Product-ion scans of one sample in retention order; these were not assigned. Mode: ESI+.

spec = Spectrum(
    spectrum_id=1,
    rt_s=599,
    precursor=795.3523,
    peak_list={409.175: 999, 410.177: 203, 411.195: 54, 795.360: 125}
)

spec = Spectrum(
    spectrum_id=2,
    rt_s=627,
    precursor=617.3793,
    peak_list={226.253: 954, 227.256: 125, 272.258: 999, 273.262: 137, 346.133: 156, 348.131: 67}
)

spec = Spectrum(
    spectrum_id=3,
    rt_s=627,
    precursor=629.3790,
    peak_list={226.252: 42, 238.253: 616, 239.256: 86, 284.258: 999, 285.262: 161, 346.133: 124, 348.131: 48}
)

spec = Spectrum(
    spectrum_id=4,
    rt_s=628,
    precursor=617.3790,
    peak_list={226.253: 999, 227.256: 135, 272.258: 973, 273.262: 128, 346.133: 152, 348.131: 66}
)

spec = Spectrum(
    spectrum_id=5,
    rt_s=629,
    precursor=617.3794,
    peak_list={226.253: 999, 227.256: 137, 272.258: 787, 273.261: 111, 346.134: 127, 348.131: 59}
)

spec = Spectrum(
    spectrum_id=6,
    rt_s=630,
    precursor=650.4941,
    peak_list={120.080: 57, 226.252: 999, 227.256: 145, 233.152: 43, 272.258: 691, 273.261: 109, 343.226: 61, 361.237: 268, 362.241: 68, 376.260: 61, 377.260: 57}
)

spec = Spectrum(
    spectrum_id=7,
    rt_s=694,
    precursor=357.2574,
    peak_list={81.070: 8, 95.087: 7, 296.295: 147, 297.299: 26, 357.261: 999}
)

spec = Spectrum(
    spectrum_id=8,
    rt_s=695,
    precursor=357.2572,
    peak_list={81.069: 16, 296.295: 356, 297.298: 89, 357.261: 999}
)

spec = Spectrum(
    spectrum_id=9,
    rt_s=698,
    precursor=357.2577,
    peak_list={81.070: 47, 296.295: 653, 297.299: 169, 357.261: 999}
)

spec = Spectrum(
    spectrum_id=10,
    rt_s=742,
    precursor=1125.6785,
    peak_list={401.200: 999, 402.202: 231, 419.211: 111, 763.444: 570, 764.448: 238, 765.449: 70, 1125.692: 59}
)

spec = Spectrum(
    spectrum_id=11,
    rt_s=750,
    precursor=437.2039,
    peak_list={149.023: 84, 177.001: 97, 186.007: 119, 195.012: 224, 204.980: 183, 217.052: 156, 222.991: 160, 235.064: 129, 251.074: 98, 253.074: 107, 261.043: 342, 270.101: 114, 279.053: 281, 279.105: 247, 297.064: 254, 298.132: 350, 307.137: 797, 437.207: 999}
)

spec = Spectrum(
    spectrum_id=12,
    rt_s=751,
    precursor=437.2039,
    peak_list={167.996: 88, 177.002: 125, 186.007: 119, 195.012: 198, 204.980: 162, 217.053: 123, 222.991: 133, 235.064: 122, 251.075: 91, 253.074: 88, 261.043: 322, 270.101: 114, 279.054: 286, 279.106: 214, 297.064: 236, 298.132: 350, 307.137: 749, 437.208: 999}
)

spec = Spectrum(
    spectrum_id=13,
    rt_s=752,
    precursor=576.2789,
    peak_list={223.044: 42, 251.075: 69, 279.106: 46, 301.140: 999, 302.144: 98, 307.138: 50, 437.207: 358, 437.709: 185, 438.211: 61}
)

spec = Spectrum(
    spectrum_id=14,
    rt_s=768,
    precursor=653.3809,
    peak_list={375.251: 140, 376.254: 30, 567.278: 13, 595.382: 42, 596.385: 13, 653.387: 999}
)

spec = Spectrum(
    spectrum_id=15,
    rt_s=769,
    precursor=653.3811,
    peak_list={375.250: 151, 376.255: 30, 377.187: 17, 567.279: 12, 595.380: 33, 596.389: 14, 653.387: 999}
)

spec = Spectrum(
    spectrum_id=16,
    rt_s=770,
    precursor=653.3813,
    peak_list={375.250: 133, 376.254: 30, 377.186: 13, 567.279: 10, 595.385: 37, 596.386: 11, 653.387: 999}
)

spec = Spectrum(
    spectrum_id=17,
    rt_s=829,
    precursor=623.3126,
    peak_list={268.069: 46, 273.097: 53, 296.101: 88, 324.131: 106, 345.138: 62, 352.163: 56, 422.205: 999, 422.707: 456, 423.208: 122, 423.249: 196, 423.750: 134}
)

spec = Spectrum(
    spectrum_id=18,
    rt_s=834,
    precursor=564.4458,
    peak_list={265.184: 47, 283.193: 92, 293.178: 53, 295.224: 195, 301.205: 73, 311.189: 140, 329.199: 109, 347.210: 80, 428.333: 999, 428.834: 540, 429.335: 142}
)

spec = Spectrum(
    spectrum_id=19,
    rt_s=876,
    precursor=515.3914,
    peak_list={85.101: 44, 95.086: 41, 112.028: 282, 131.001: 133, 223.048: 218, 231.142: 371, 240.148: 58, 295.194: 147, 313.205: 105, 331.216: 88, 350.257: 999, 350.759: 409, 351.260: 101, 387.242: 180, 515.397: 361}
)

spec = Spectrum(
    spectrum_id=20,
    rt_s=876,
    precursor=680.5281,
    peak_list={231.142: 142, 350.257: 815, 350.759: 349, 351.260: 95, 353.266: 999, 354.269: 172, 515.396: 382, 515.898: 264, 516.399: 83}
)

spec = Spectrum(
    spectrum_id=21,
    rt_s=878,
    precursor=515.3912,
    peak_list={85.101: 55, 95.086: 47, 112.028: 259, 131.001: 134, 223.049: 235, 231.142: 363, 240.148: 57, 295.194: 141, 313.205: 126, 331.216: 95, 350.257: 999, 350.759: 429, 351.260: 108, 387.242: 151, 515.395: 353}
)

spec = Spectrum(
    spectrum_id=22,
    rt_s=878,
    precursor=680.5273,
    peak_list={231.142: 137, 350.257: 797, 350.759: 353, 351.260: 85, 353.266: 999, 354.269: 173, 515.396: 348, 515.898: 229, 516.399: 85}
)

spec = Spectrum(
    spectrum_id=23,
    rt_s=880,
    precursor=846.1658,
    peak_list={350.257: 999, 350.759: 431, 351.261: 110, 515.395: 360, 515.897: 229, 516.398: 82}
)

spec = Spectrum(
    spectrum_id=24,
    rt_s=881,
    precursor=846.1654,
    peak_list={350.257: 999, 350.759: 391, 351.260: 109, 515.395: 380, 515.897: 238, 516.398: 82}
)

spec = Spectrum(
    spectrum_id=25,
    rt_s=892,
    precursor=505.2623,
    peak_list={124.112: 218, 136.052: 999, 138.049: 166, 162.069: 50, 505.267: 315}
)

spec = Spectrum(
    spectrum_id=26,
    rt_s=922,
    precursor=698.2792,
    peak_list={159.116: 999, 160.120: 140, 174.140: 167, 204.149: 54, 393.084: 59, 433.117: 165, 551.195: 79, 607.259: 119, 622.281: 357, 623.284: 154, 635.290: 140, 636.293: 58, 698.287: 193}
)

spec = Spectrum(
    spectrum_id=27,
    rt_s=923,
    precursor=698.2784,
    peak_list={131.085: 42, 159.117: 999, 160.120: 133, 174.140: 168, 393.087: 52, 433.117: 146, 551.195: 90, 607.260: 92, 622.281: 259, 623.285: 81, 635.288: 76, 698.284: 121}
)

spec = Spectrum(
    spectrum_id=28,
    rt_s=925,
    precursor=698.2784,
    peak_list={159.116: 999, 160.119: 125, 174.140: 145, 204.152: 50, 393.084: 97, 433.118: 152, 551.197: 96, 607.256: 104, 622.281: 297, 623.285: 123, 635.288: 121, 698.285: 195}
)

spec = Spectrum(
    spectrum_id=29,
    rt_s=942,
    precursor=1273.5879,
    peak_list={581.243: 142, 582.247: 42, 637.306: 999, 638.309: 338, 639.312: 70, 1273.601: 344}
)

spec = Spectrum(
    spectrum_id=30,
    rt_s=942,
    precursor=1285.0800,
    peak_list={581.242: 121, 637.305: 999, 638.308: 356, 639.311: 69, 659.287: 684, 660.290: 239, 661.292: 51, 966.442: 93, 966.944: 115, 967.448: 60, 1273.601: 445, 1274.604: 321, 1275.610: 121, 1285.094: 219}
)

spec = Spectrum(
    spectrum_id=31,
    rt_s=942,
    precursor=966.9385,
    peak_list={581.244: 387, 582.247: 113, 637.306: 999, 638.309: 406, 639.313: 75, 659.287: 702, 660.291: 275, 661.293: 56, 966.946: 840}
)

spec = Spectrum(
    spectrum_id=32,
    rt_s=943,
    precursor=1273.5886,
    peak_list={581.243: 181, 582.247: 54, 637.306: 999, 638.309: 411, 639.312: 84, 1273.601: 273}
)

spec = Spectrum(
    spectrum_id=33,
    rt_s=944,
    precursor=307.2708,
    peak_list={85.076: 211, 111.054: 46, 153.102: 44, 307.274: 999}
)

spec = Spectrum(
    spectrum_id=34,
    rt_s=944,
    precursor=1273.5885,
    peak_list={581.244: 190, 582.247: 55, 637.306: 999, 638.310: 410, 639.313: 82, 1273.602: 280}
)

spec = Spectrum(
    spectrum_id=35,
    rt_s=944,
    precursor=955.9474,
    peak_list={581.243: 300, 582.246: 95, 637.306: 999, 638.309: 369, 639.312: 77}
)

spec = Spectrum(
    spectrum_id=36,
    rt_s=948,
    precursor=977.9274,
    peak_list={637.306: 51, 659.287: 999, 660.291: 347, 661.295: 73, 974.937: 57, 975.432: 49, 977.937: 722}
)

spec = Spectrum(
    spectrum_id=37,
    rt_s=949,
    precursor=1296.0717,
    peak_list={659.286: 999, 660.290: 362, 661.293: 61, 977.435: 192, 977.937: 205, 978.439: 132, 978.941: 47, 1293.081: 65, 1293.582: 77, 1294.081: 47, 1296.083: 389}
)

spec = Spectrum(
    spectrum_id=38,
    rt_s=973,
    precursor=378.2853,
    peak_list={71.085: 41, 95.086: 60, 112.027: 197, 131.001: 277, 149.012: 112, 223.048: 100, 245.158: 56, 267.267: 65, 323.226: 175, 341.235: 154, 341.305: 84, 359.247: 118, 360.250: 42, 378.288: 999}
)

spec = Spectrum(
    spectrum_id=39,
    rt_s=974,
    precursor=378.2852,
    peak_list={85.100: 48, 95.085: 79, 112.028: 165, 131.001: 311, 149.012: 76, 223.050: 98, 245.158: 61, 267.266: 67, 323.226: 198, 341.236: 188, 341.304: 84, 359.246: 122, 378.288: 999}
)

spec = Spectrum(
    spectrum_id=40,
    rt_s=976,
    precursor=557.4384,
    peak_list={85.101: 72, 95.086: 48, 112.028: 322, 131.001: 101, 197.128: 84, 223.049: 230, 245.158: 746, 246.160: 53, 254.163: 121, 323.225: 200, 341.238: 163, 341.304: 67, 359.247: 108, 378.289: 999, 378.790: 500, 379.291: 108, 415.273: 211, 557.442: 815}
)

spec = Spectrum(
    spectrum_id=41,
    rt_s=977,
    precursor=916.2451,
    peak_list={378.289: 999, 378.791: 488, 379.292: 130, 557.442: 618, 557.945: 433, 558.445: 153, 558.945: 52, 737.096: 44}
)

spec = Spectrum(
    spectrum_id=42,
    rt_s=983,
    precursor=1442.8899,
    peak_list={496.296: 999, 497.299: 287, 969.601: 486, 970.603: 294, 971.607: 82}
)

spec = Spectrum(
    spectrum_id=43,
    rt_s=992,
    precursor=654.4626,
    peak_list={126.031: 49, 226.067: 93, 244.079: 999, 245.081: 107, 654.469: 537}
)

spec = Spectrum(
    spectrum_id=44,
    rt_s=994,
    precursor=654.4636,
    peak_list={126.031: 43, 226.068: 95, 244.079: 999, 245.082: 92, 353.187: 45, 654.469: 462}
)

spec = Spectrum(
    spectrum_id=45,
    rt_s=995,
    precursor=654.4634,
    peak_list={226.068: 77, 244.079: 999, 245.082: 104, 654.470: 529}
)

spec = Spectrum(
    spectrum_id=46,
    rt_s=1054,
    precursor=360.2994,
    peak_list={94.043: 50, 164.083: 82, 360.303: 999}
)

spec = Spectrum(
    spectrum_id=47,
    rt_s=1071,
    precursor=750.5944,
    peak_list={301.141: 139, 413.266: 999, 414.269: 257}
)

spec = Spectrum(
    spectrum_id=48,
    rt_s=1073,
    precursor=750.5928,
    peak_list={189.016: 48, 301.142: 153, 413.267: 999, 414.270: 260}
)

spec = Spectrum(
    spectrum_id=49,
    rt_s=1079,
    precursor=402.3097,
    peak_list={82.065: 49, 118.042: 999, 119.046: 43, 120.039: 173, 402.312: 151}
)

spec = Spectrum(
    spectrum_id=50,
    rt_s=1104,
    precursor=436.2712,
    peak_list={117.034: 52, 152.002: 999, 153.999: 330, 436.273: 101}
)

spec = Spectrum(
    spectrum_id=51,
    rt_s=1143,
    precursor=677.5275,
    peak_list={95.085: 30, 109.101: 20, 115.086: 29, 211.205: 45, 285.241: 37, 321.240: 99, 377.266: 58, 539.468: 95, 677.532: 999}
)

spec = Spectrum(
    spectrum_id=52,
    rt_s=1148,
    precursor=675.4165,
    peak_list={675.423: 999, 675.516: 139}
)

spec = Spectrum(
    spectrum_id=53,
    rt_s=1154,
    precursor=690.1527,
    peak_list={73.047: 261, 95.086: 80, 109.102: 79, 149.044: 77, 361.027: 84, 431.085: 84, 432.087: 99, 547.474: 258, 548.473: 116, 687.201: 91, 688.201: 289, 690.160: 999}
)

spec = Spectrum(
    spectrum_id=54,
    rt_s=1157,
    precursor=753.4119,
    peak_list={87.055: 46, 753.416: 999}
)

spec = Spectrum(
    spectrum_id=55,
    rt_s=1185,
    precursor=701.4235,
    peak_list={95.086: 27, 565.482: 85, 701.431: 999}
)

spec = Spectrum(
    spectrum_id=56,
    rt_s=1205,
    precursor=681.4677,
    peak_list={119.085: 999, 120.088: 104, 681.471: 141}
)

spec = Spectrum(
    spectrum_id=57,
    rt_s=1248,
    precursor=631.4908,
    peak_list={362.188: 70, 418.252: 320, 419.254: 79, 474.314: 914, 475.317: 237, 476.319: 44, 530.377: 194, 531.380: 81, 586.438: 999, 587.441: 430, 588.446: 52, 631.495: 65}
)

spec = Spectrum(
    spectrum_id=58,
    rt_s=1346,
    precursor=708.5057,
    peak_list={95.086: 58, 239.239: 48, 355.285: 54, 439.203: 291, 440.204: 88, 495.266: 999, 496.269: 267, 551.329: 486, 552.332: 164, 565.485: 74, 566.486: 57, 607.390: 112, 608.395: 47, 663.452: 676, 664.456: 294, 665.458: 78, 706.494: 179, 708.511: 811}
)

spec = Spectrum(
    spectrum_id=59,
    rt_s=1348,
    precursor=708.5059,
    peak_list={95.086: 42, 383.139: 42, 439.203: 315, 440.206: 70, 495.265: 999, 496.269: 326, 551.328: 516, 552.331: 176, 553.334: 47, 565.484: 50, 566.484: 42, 607.391: 143, 608.396: 77, 663.452: 695, 664.456: 270, 665.458: 62, 706.495: 125, 708.509: 987}
)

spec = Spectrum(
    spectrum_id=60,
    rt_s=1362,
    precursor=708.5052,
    peak_list={95.086: 43, 355.282: 56, 439.203: 268, 440.207: 64, 495.265: 999, 496.268: 358, 497.273: 48, 551.328: 480, 552.331: 158, 565.481: 67, 567.498: 42, 607.389: 152, 608.393: 55, 663.453: 594, 664.456: 251, 665.461: 65, 706.501: 86, 708.510: 799}
)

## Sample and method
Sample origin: Burkholderia
MS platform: impact
Preparation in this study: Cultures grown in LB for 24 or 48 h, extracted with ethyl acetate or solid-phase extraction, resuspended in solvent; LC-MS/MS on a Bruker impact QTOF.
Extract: ethyl acetate
Medium: LB
Time: 48 h
Title: Burkholderia trimethoprim LB
